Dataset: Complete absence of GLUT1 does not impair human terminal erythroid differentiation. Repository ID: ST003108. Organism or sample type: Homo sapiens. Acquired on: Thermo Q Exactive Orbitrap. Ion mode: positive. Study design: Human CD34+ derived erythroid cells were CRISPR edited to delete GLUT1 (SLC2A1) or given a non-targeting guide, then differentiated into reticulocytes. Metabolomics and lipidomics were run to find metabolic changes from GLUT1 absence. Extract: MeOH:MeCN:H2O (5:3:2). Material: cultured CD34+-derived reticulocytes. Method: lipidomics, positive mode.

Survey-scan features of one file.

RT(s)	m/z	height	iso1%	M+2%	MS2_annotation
13	405.0099	1.9e6	-	-	Uridine 5'-diphosphate, C9H14N2O12P2 [M+H]+
14	261.0876	1.8e8	8	4	C8H18N2O4S [M+Na]+
14	277.0616	1.3e8	8	9
14	283.0695	8.6e7	8	4
14	204.1229	3.9e7	-	-	C9H18NO4+
14	202.1800	3.7e7	11	-
14	241.1542	2.4e7	-	-
14	341.0282	1.6e7	-	-
14	162.1123	1.4e7	-	-	C7H16NO3+
14	132.0767	1.4e7	-	-	C4H10N3O2+
14	229.1545	1.2e7	-	-
14	515.1603	7.3e6	-	-
14	146.1174	7.3e6	-	-	C7H16NO2+
14	343.0251	5.5e6	-	-
14	302.1141	4.8e6	10	-
14	543.1501	4.7e6	-	-
14	352.0545	2.6e6	-	-
14	374.0365	2.4e6	-	-
14	147.0763	2.4e6	-	-
14	169.0582	2.1e6	-	-
14	324.0961	2.1e6	-	-
14	130.0498	1.9e6	-	-
14	366.0403	1.3e6	-	-
14	403.0286	1.2e6	-	-
14	368.0285	1.1e6	-	-
14	346.0470	9.5e5	-	-
14	192.0240	6.4e5	-	-
14	403.9965	4.7e5	-	-
15	299.0435	5.5e7	8	10	C8H17KN2NaO4S+
15	203.0524	1.2e7	-	-
15	219.0264	1.1e7	6	-
15	191.0401	4.8e6	-	-
15	372.9761	3.0e6	-	-
15	430.9347	2.8e6	-	-
15	236.8834	2.8e6	-	-
15	164.9299	2.8e6	-	-
15	207.0141	2.4e6	-	-
15	432.9318	2.3e6	-	-
15	238.8806	2.0e6	-	-
15	220.9094	1.7e6	-	-
15	374.9732	1.5e6	-	-
15	222.9065	1.1e6	-	-
15	305.1569	1.1e6	-	-
15	189.1596	9.8e5	-	-
15	192.1594	8.8e5	-	-
15	154.0586	8.1e5	-	-
15	142.9480	7.7e5	-	-
15	446.9086	6.5e5	-	-
15	238.8626	6.4e5	-	-
15	136.0481	5.9e5	-	-
15	498.9607	5.9e5	-	-
15	135.0028	5.1e5	-	-
15	162.9508	4.9e5	-	-
15	165.9876	4.4e5	-	-
15	177.1403	2.8e5	-	-
16	260.9278	9.5e6	4	39
16	244.9538	6.3e6	-	-
16	217.1046	3.0e6	-	-
16	252.8572	2.1e6	-	-
16	246.9509	1.9e6	-	-
16	268.8311	1.7e6	-	-
16	629.3142	1.7e6	-	-
16	585.2879	1.7e6	-	-
16	541.2618	1.6e6	-	-
16	439.0053	1.5e6	-	-
16	280.0917	1.5e6	-	-	C8H20NO6P [M+Na]+
16	497.2356	1.5e6	-	-
16	270.8283	1.4e6	-	-
16	296.0658	1.4e6	-	-
16	225.0344	1.4e6	-	-
16	277.1045	1.2e6	-	-
16	400.8894	1.2e6	-	-
16	365.1570	1.2e6	-	-
16	673.3401	1.2e6	-	-
16	423.0312	1.1e6	-	-
16	482.8926	1.1e6	-	-
16	453.2094	1.1e6	-	-
16	416.8632	1.0e6	-	-
16	321.1307	1.0e6	-	-
16	717.3661	9.7e5	-	-
16	233.0785	9.1e5	-	-
16	409.1833	8.5e5	-	-
16	476.8188	8.3e5	-	-
16	156.0420	8.3e5	-	-
16	418.8604	7.7e5	-	-
16	484.8895	7.6e5	-	-
16	402.8864	7.1e5	-	-
16	761.3920	6.8e5	-	-
16	575.0981	6.4e5	-	-
16	441.0023	6.4e5	-	-
16	176.0406	6.2e5	-	-
16	492.7928	6.1e5	-	-
16	275.9387	5.9e5	-	-
16	222.9879	5.7e5	-	-
16	135.9771	5.6e5	-	-
16	505.0345	5.1e5	-	-
16	326.9567	5.1e5	-	-
16	134.0188	4.8e5	-	-
16	334.8602	4.5e5	-	-
16	192.0144	4.5e5	-	-
16	178.9247	4.3e5	-	-
16	150.9767	4.3e5	-	-
16	578.9667	3.5e5	-	-
17	315.0174	1.3e7	9	17
17	276.9017	7.5e6	-	-
17	292.8755	5.5e6	-	-
17	381.0465	4.5e6	9	9
17	365.0727	4.3e6	11	-
17	278.8991	3.3e6	-	-
17	463.0496	3.1e6	14	-
17	180.9037	3.0e6	-	-
17	397.0205	2.7e6	-	-
17	294.8732	2.7e6	-	-
17	447.0757	2.5e6	11	-
17	424.9337	2.4e6	-	-
17	440.9077	2.4e6	-	-
17	522.9109	2.3e6	-	-
17	479.0237	2.1e6	-	-
17	506.9370	1.9e6	-	-
17	545.0529	1.7e6	-	-
17	538.8847	1.7e6	-	-
17	456.8815	1.5e6	-	-
17	241.0081	1.4e6	-	-
17	604.9137	1.4e6	-	-
17	408.9599	1.2e6	-	-
17	454.9791	1.2e6	-	-
17	498.8665	1.2e6	-	-
17	524.9080	1.1e6	-	-
17	620.8874	1.1e6	-	-
17	588.9398	1.0e6	-	-
17	442.9048	1.0e6	-	-
17	299.9830	1.0e6	-	-
17	529.0789	1.0e6	-	-
17	521.0085	9.9e5	-	-
17	627.0555	9.8e5	-	-
17	342.9307	9.6e5	-	-
17	514.8405	9.1e5	-	-
17	426.9309	8.9e5	-	-
17	540.8820	8.7e5	-	-
17	358.9046	8.6e5	-	-
17	284.0090	8.4e5	-	-
17	500.8634	8.3e5	-	-
17	490.9629	8.3e5	-	-
17	536.9825	8.0e5	-	-
17	686.9162	7.1e5	-	-
17	702.8901	7.0e5	-	-
17	508.9339	7.0e5	-	-
17	458.8787	6.7e5	-	-
17	636.8614	6.3e5	-	-
17	596.8434	6.1e5	-	-
17	611.0817	6.0e5	-	-
17	606.9115	6.0e5	-	-
17	456.9762	5.7e5	-	-
17	618.9852	5.7e5	-	-
17	315.9572	5.5e5	-	-
17	670.9423	5.1e5	-	-
17	622.8853	5.0e5	-	-
17	313.9985	5.0e5	-	-
17	472.8557	4.9e5	-	-
17	298.0250	4.8e5	-	-
17	151.9510	4.6e5	-	-
17	399.0174	4.2e5	-	-
17	342.8471	3.7e5	-	-
17	470.9531	3.7e5	-	-
17	374.8785	3.6e5	-	-
17	552.9565	3.4e5	-	-
17	532.8113	3.3e5	-	-
17	256.9824	3.2e5	-	-
17	371.0198	2.8e5	-	-
17	299.0095	2.8e5	-	-
17	166.9506	2.7e5	-	-
17	165.9666	2.3e5	-	-
19	284.9720	3.2e7	6	7
19	268.9981	2.6e7	7	1
19	300.9460	1.6e7	7	14
19	202.9691	1.2e7	4	7
19	136.9400	1.1e7	2	15
19	186.9952	1.1e7	4	-
19	218.9431	8.7e6	4	15
19	448.9781	8.0e6	11	-
19	366.9751	6.8e6	9	-
19	464.9522	6.3e6	12	16
19	382.9489	5.4e6	9	-
19	316.9200	5.2e6	6	19
19	433.0042	4.6e6	-	-
19	530.9813	4.3e6	-	-
19	546.9551	4.0e6	-	-
19	480.9261	3.2e6	14	-
19	196.8777	2.8e6	-	-
19	351.0012	2.8e6	-	-
19	515.0074	2.4e6	-	-
19	562.9290	2.4e6	-	-
19	398.9230	2.2e6	-	-
19	612.9840	1.8e6	-	-
19	628.9577	1.8e6	-	-
19	234.9170	1.6e6	-	-
19	644.9318	1.3e6	-	-
19	561.0266	1.2e6	-	-
19	597.0100	9.6e5	-	-
19	212.8516	9.1e5	-	-
19	585.3741	9.0e5	-	-
19	273.1669	8.5e5	-	-
19	643.0293	8.1e5	-	-
19	548.9531	7.4e5	-	-
19	554.8586	6.6e5	-	-
19	412.9943	6.5e5	-	-
19	262.9065	5.5e5	-	-
19	577.0002	5.3e5	-	-
19	494.9973	5.0e5	-	-
19	332.8939	4.5e5	-	-
19	260.8442	4.5e5	-	-
19	400.9206	4.1e5	-	-
19	414.8968	4.0e5	-	-
19	358.8210	3.6e5	-	-
19	360.8837	3.1e5	-	-
19	236.9152	3.0e5	-	-
19	146.0187	2.6e5	-	-
19	374.7948	2.4e5	-	-
19	174.8958	2.4e5	-	-
19	246.9329	2.3e5	-	-
19	182.9020	2.1e5	-	-
20	160.9012	6.3e5	-	-
20	348.8859	5.8e5	-	-
20	331.2087	5.1e5	-	-
20	382.0142	5.1e5	-	-
20	144.9273	4.9e5	-	-
20	198.8759	4.5e5	-	-
20	347.1827	4.2e5	-	-
20	370.8679	3.9e5	-	-
20	158.9219	3.7e5	-	-
20	386.8419	2.7e5	-	-
20	354.8941	2.4e5	-	-
20	176.8752	2.3e5	-	-
20	388.0223	2.2e5	-	-
20	226.9875	2.0e5	-	-
21	310.9301	7.3e5	-	-
21	326.9040	6.8e5	-	-	C3H7KNaO10P2+
21	411.2961	6.2e5	20	-
21	332.9118	3.8e5	-	-
21	364.8598	2.8e5	-	-
21	379.1303	2.2e5	-	-
21	384.9662	2.2e5	-	-
21	227.1154	2.2e5	-	-
21	400.9406	2.1e5	-	-
22	485.3579	1.6e6	29	-	C26H49N2O6+
22	288.9481	1.3e6	-	-
22	523.3139	1.1e6	27	-
22	311.1849	7.9e5	-	-
22	333.1667	4.5e5	-	-
22	349.1406	4.5e5	-	-
22	362.9847	3.1e5	-	-
22	360.0323	3.1e5	-	-
22	529.9862	2.6e5	-	-
24	304.9220	4.2e5	-	-
24	322.0767	3.9e5	-	-	C11H16NO10+
24	184.0733	3.3e5	-	-
24	379.1512	2.8e5	-	-
24	428.0364	2.7e5	-	-
24	147.1127	2.6e5	-	-
25	508.0027	4.6e5	12	-
25	295.1902	2.5e5	-	-
26	266.9663	1.5e6	4	-
26	355.1278	6.8e5	-	-
26	189.0860	6.3e5	-	-
26	339.1541	6.2e5	-	-
26	369.0659	6.0e5	-	-
26	353.0918	5.0e5	-	-
26	271.0889	3.6e5	-	-
26	287.0629	3.2e5	-	-
26	322.9925	3.1e5	-	-	C6H13O11P2+
26	385.0396	2.6e5	-	-
26	371.1014	2.2e5	-	-
26	451.0689	2.1e5	-	-
26	205.0601	2.0e5	-	-
29	443.2325	2.1e5	-	-
31	425.1356	5.5e5	-	-
31	445.2329	3.4e5	-	-
33	225.1484	1.2e6	-	-
34	434.7798	3.9e5	44	-
37	599.3896	1.5e6	34	8
37	868.5517	2.3e5	43	-
38	339.1329	9.5e6	18	7
38	323.1589	9.2e6	18	2
38	296.2217	6.2e6	18	-
38	355.1067	3.0e6	18	14
38	317.1511	2.6e6	18	-
38	421.1358	1.7e6	20	-
38	405.1620	1.4e6	21	-
38	301.1768	1.1e6	17	-
38	437.1099	6.0e5	20	-
38	167.0701	5.0e5	-	-
38	503.1389	4.7e5	24	-
38	487.1651	3.6e5	23	-
38	366.2636	2.5e5	-	-
38	397.0915	2.5e5	-	-
38	519.1132	2.2e5	-	-
39	384.2924	8.9e5	25	-
43	473.2643	7.7e5	26	-
43	453.1669	4.0e5	-	-
43	415.2111	2.5e5	-	-
44	257.2333	2.5e5	13	-	C13H29N4O+
46	267.1222	1.2e7	15	2	C14H19O5+
46	341.1954	5.8e6	20	-
46	435.2137	5.4e6	25	6
46	285.1328	4.2e6	16	-	C14H21O6+
46	414.2843	4.1e6	25	4
46	397.2579	3.7e6	23	3
46	323.1848	2.7e6	19	-
46	419.2397	2.7e6	24	-
46	158.1651	1.1e6	-	-	C8H20N3+
46	594.1597	5.5e5	34	-
46	259.1690	5.1e5	-	-
46	455.3109	4.5e5	30	-	C24H43N2O6+
46	195.1014	3.1e5	-	-
46	379.2474	2.8e5	-	-
47	165.0509	3.8e5	-	-
48	384.7717	6.2e5	47	-
48	768.5358	5.6e5	48	11
48	343.2952	3.2e5	-	-
53	467.3955	2.7e5	26	-
53	225.1082	2.3e5	-	-
55	467.3479	2.1e5	-	-
56	274.2738	1.1e6	16	-
57	200.2372	2.5e6	15	-
59	181.0283	3.3e5	-	-
63	467.3478	2.2e5	30	-
64	214.2527	1.4e7	15	1
65	184.0818	6.6e5	-	-
66	230.2477	9.9e5	15	-
66	199.9990	3.9e5	-	-
66	223.0635	3.0e5	-	-
68	304.2995	6.2e6	23	2	C21H38N [M]+
74	378.2402	1.2e6	21	2
74	372.3107	4.0e5	-	-
74	492.3893	2.7e5	-	-	C26H54NO7+
74	262.2528	2.1e5	23	-
76	227.2228	1.6e6	13	1	C12H27N4+
76	448.3631	6.0e5	27	-	C24H50NO6+
76	489.3897	2.1e5	-	-	C26H53N2O6+
77	404.3369	4.4e5	-	-
77	288.2896	4.2e5	18	-
77	219.2107	2.4e5	-	-
78	149.0233	8.7e5	9	-
78	279.1590	8.2e5	18	-
78	301.1409	4.9e5	17	-
78	361.2735	3.1e5	25	-	C23H37O3+
78	317.1149	2.7e5	-	-
78	205.0859	2.4e5	-	-
80	337.2735	3.8e5	-	-
81	244.1392	3.0e5	-	-
81	398.3263	2.5e5	27	-	C23H44NO4+
81	299.3057	2.3e5	-	-
82	882.5677	8.0e5	51	16
82	441.7878	6.6e5	49	-
85	228.2684	3.6e6	17	-
85	298.3467	3.6e5	20	-
85	386.3261	2.1e5	21	-
87	380.2556	6.0e6	21	3	SPBP 18:1;O2, C18H38NO5P [M+H]+
87	264.2683	1.3e6	20	-	C18H34N+
87	362.2450	4.0e5	22	-
87	363.2889	3.7e5	-	-
87	402.2376	3.6e5	17	-
89	452.2768	2.5e5	24	-
89	448.3417	2.4e5	-	-
90	332.3307	5.4e6	25	3
90	223.0634	2.2e5	-	-
91	339.2890	4.0e5	-	-	C21H39O3+
91	526.2924	3.9e5	33	-
91	297.0822	3.6e5	-	-
91	313.3210	3.4e5	-	-	C19H41N2O+
91	482.3238	2.2e5	-	-
93	242.2839	8.1e6	17	1
93	502.2923	4.2e6	28	5
93	544.3394	5.9e5	33	-
93	361.2733	3.4e5	-	-	C23H37O3+
93	412.3416	2.2e5	-	-	C24H46NO4+
94	520.3394	3.0e6	29	-
95	258.2789	4.4e6	17	-
95	382.2713	1.2e6	21	3
95	466.3289	6.3e5	25	-	C23H48NO6P [M+H]+
97	400.3417	5.9e6	26	-	C23H46NO4+
97	281.2948	3.6e6	19	-
97	314.3414	3.2e5	-	-
98	398.2322	2.3e6	-	-	C24H32NO4+
98	282.2790	4.3e5	-	-
98	300.2894	2.2e5	-	-
99	328.3207	2.0e6	-	-
99	512.4155	2.2e5	28	-
100	546.3550	5.5e5	32	-
100	284.3309	2.9e5	-	-
100	650.4021	2.8e5	-	-	C32H61NO10P+
100	468.3893	2.7e5	27	-
102	496.3391	3.0e7	27	5	LPC 16:0, C24H50NO7P [M+H]+
102	426.3571	3.5e6	27	-	C25H48NO4+
102	326.3777	3.2e6	24	-
102	518.3212	1.1e6	28	-	LPC 16:0, C24H50NO7P [M+Na]+
102	466.2925	8.9e5	26	-	LPE 17:1, C22H44NO7P [M+H]+
102	327.3366	6.7e5	-	-
102	534.2951	4.7e5	-	-
102	277.1755	3.0e5	-	-	C12H25N2O5+
